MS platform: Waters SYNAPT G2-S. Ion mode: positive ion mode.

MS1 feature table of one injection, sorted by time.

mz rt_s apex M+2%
752.197 135 5.5e2 -
429.068 135 4.9e2 -
170.118 135 6.0e2 -
183.182 135 5.3e2 -
366.387 135 4.8e2 -
332.916 140 5.2e2 -
340.997 140 5.0e2 -
516.209 143 5.0e2 -
332.960 143 4.6e2 -
1131.232 143 5.8e2 -
256.949 143 4.9e2 -
96.916 144 8.0e2 -
516.502 144 6.2e2 -
984.211 144 8.5e2 -
333.056 144 5.6e2 -
333.015 144 5.4e2 -
332.882 144 4.6e2 -
332.922 144 8.5e2 -
1131.258 144 4.5e2 -
1132.244 144 6.5e2 -
346.325 144 5.9e2 -
402.383 144 5.9e2 -
836.181 145 6.0e2 -
332.965 146 7.2e2 -
332.797 146 5.9e2 -
530.495 146 4.8e2 -
346.110 146 7.0e2 -
368.401 146 4.5e2 -
332.999 147 4.7e2 -
688.158 148 7.2e2 -
332.952 148 6.0e2 -
332.740 148 4.6e2 -
324.718 148 5.8e2 -
1129.257 152 8.1e2 -
332.938 154 4.6e2 -
984.221 154 7.9e2 -
376.338 154 4.5e2 -
460.451 156 7.1e2 -
253.105 156 5.1e2 -
332.969 158 5.1e2 -
376.334 158 6.7e2 -
1130.259 158 6.6e2 -
349.307 158 5.1e2 -
1056.242 160 7.7e2 -
194.105 160 7.1e2 -
147.002 160 5.9e2 -
182.070 160 9.1e2 -
1058.229 161 6.4e2 -
230.235 161 5.9e2 -
150.018 161 5.1e2 -
364.299 161 5.5e2 -
326.714 161 4.8e2 -
538.136 162 6.5e2 -
688.156 167 8.5e2 -
346.112 167 7.1e2 -
208.084 168 5.9e2 -
332.959 168 4.9e2 -
516.210 170 6.7e2 -
910.207 170 6.6e2 -
1131.244 170 8.2e2 -
98.955 170 4.6e2 -
332.891 170 4.5e2 -
408.153 170 4.5e2 -
114.886 171 9.3e2 -
230.234 171 7.6e2 -
985.216 171 5.0e2 -
836.184 174 7.8e2 -
762.168 174 8.0e2 -
324.132 174 5.8e2 -
324.716 174 5.5e2 -
74.927 174 5.1e2 -
346.324 174 4.6e2 -
231.053 175 6.2e2 -
98.913 178 4.6e2 -
761.165 179 9.3e2 -
910.207 179 8.1e2 -
488.480 181 4.9e2 -
376.334 181 4.7e2 -
503.077 181 5.9e2 -
332.964 181 4.7e2 -
516.509 183 8.8e2 -
1130.258 183 7.0e2 -
542.531 184 4.7e2 -
346.326 184 4.9e2 -
338.143 187 5.2e2 -
1131.231 187 5.9e2 -
280.082 188 5.7e2 -
335.318 188 6.0e2 -
710.162 191 8.0e2 -
111.085 191 7.3e2 -
256.949 191 5.0e2 -
460.451 192 6.4e2 -
910.206 192 5.3e2 -
1130.258 195 8.3e2 -
688.164 195 5.3e2 -
752.189 196 9.2e2 -
324.128 197 6.2e2 -
614.143 197 5.1e2 -
337.122 197 4.7e2 -
1056.217 197 8.7e2 -
